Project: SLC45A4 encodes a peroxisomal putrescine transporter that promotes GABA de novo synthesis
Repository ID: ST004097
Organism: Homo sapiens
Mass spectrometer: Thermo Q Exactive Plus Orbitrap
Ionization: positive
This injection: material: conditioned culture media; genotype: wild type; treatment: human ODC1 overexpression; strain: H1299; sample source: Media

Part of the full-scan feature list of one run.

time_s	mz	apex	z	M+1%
780	342.177	4.6e4	-	-
781	142.134	5.2e4	-	-
781	247.004	4.9e4	-	-
782	208.118	4.9e4	-	-
782	429.275	4.7e4	-	-
783	262.982	6.4e4	-	-
784	199.999	6.6e4	-	-
784	205.143	4.7e4	-	-
784	451.289	5.5e4	-	-
784	75.101	4.8e4	-	-
785	298.150	5.7e4	-	-
785	244.166	4.7e4	-	-
785	144.928	6.7e4	-	-
786	187.058	2.0e5	-	-
786	230.248	6.4e4	-	-
786	131.082	5.1e4	-	-
786	103.040	4.6e4	-	-
787	200.989	5.0e4	-	-
787	155.076	5.4e4	-	-
788	146.093	5.1e4	-	-
788	259.116	5.4e4	-	-
788	240.108	5.1e4	-	-
790	201.037	4.7e4	-	-
790	142.087	4.5e4	-	-
790	302.197	4.9e4	-	-
790	197.128	4.7e4	-	-
790	206.103	4.5e4	-	-
790	139.087	4.7e4	-	-
791	250.025	5.1e4	-	-
793	127.062	4.5e4	-	-
794	110.072	5.5e4	-	-
794	148.061	4.7e4	-	-
794	158.068	4.7e4	-	-
794	262.889	4.5e4	-	-
795	178.073	4.6e4	-	-
796	257.933	1.2e5	-	-
796	84.045	4.6e4	-	-
796	184.118	5.0e4	-	-
797	392.265	7.8e4	-	-
797	370.244	5.3e4	-	-
800	154.123	5.0e4	-	-
800	262.165	4.8e4	-	-
800	150.076	5.0e4	-	-
800	120.066	6.2e4	-	-
801	132.066	4.7e4	-	-
802	244.227	5.2e4	-	-
802	388.212	5.0e4	-	-
802	142.939	1.0e5	-	-
802	451.289	4.7e4	-	-
803	142.087	4.5e4	-	-
804	503.331	5.0e4	-	-
804	159.113	4.8e4	-	-
804	328.212	4.6e4	-	-
804	175.108	5.1e4	-	-
805	228.124	5.3e4	-	-
805	302.269	5.0e4	-	-
805	280.175	4.9e4	-	-
805	250.058	4.8e4	-	-
807	344.207	5.0e4	-	-
807	143.082	4.8e4	-	-
807	124.097	4.5e4	-	-
807	228.150	4.5e4	-	-
808	278.212	5.2e4	-	-
809	159.113	4.7e4	-	-
810	243.065	4.9e4	-	-
812	179.118	5.3e4	-	-
812	198.186	5.1e4	-	-
813	157.050	4.5e4	-	-
814	222.149	5.5e4	-	-
814	262.907	5.5e4	-	-
814	213.160	5.0e4	-	-
814	503.331	4.7e4	-	-
814	226.165	4.7e4	-	-
815	183.077	4.7e4	-	-
815	216.980	4.9e4	-	-
816	158.056	4.8e4	-	-
817	181.134	4.9e4	-	-
819	503.331	4.6e4	-	-
819	393.298	5.7e4	-	-
819	97.065	4.8e4	-	-
820	256.264	5.3e4	-	-
821	157.050	4.6e4	-	-
822	210.113	5.9e4	-	-
823	112.076	4.8e4	-	-
823	153.103	4.7e4	-	-
823	115.095	4.6e4	-	-
823	237.134	4.6e4	-	-
824	164.079	6.2e4	-	-
825	247.227	6.3e4	-	-
825	253.045	5.0e4	-	-
825	167.107	5.5e4	-	-
826	174.149	5.6e4	-	-
826	503.330	5.6e4	-	-
827	194.154	6.2e4	-	-
827	366.140	4.8e4	-	-
827	309.218	4.5e4	-	-
828	146.093	4.6e4	-	-
829	328.212	4.8e4	-	-
829	166.098	4.7e4	-	-
829	183.113	4.5e4	-	-
